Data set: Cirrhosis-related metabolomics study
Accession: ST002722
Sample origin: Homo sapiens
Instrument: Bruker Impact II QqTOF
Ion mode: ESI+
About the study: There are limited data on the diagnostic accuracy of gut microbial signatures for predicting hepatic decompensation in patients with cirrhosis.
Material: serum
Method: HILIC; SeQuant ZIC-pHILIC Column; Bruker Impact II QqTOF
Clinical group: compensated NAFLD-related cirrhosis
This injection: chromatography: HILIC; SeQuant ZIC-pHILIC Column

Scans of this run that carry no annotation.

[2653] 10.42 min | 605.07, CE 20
- high, above 30% of base peak: 338.06

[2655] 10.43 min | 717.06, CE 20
- high, above 30% of base peak: 179.05, 338.06, 340.05, 342.05, 393.06, 446.06, 448.06, 501.06, 503.06
- mid, 10-30%: 395.05

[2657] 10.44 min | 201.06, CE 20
- high, above 30% of base peak: 76.04, 126.03

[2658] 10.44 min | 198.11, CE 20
- high, above 30% of base peak: 85.03

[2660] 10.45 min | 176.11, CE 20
- high, above 30% of base peak: 70.07, 113.08, 159.08
- low, below 10%: 71.05, 71.07, 114.06, 114.08, 115.09, 116.08, 160.09

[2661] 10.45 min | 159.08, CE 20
- high, above 30% of base peak: 70.07, 113.08
- low, below 10%: 114.06

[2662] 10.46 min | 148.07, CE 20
- high, above 30% of base peak: 84.05
- mid, 10-30%: 102.06, 130.05
- low, below 10%: 85.03, 85.05, 148.07

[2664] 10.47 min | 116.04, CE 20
- high, above 30% of base peak: 70.07
- mid, 10-30%: 72.08

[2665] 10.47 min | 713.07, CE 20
- high, above 30% of base peak: 177.05, 179.05, 338.06, 340.05, 391.06, 393.06, 444.07, 446.06, 499.07, 501.06

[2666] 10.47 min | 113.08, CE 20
- high, above 30% of base peak: 70.07
- mid, 10-30%: 113.11

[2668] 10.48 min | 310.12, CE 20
- high, above 30% of base peak: 292.11
- mid, 10-30%: 84.05, 97.03, 114.06, 130.05, 143.06, 148.07, 226.08, 274.10, 310.12

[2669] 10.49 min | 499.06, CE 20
- high, above 30% of base peak: 177.05
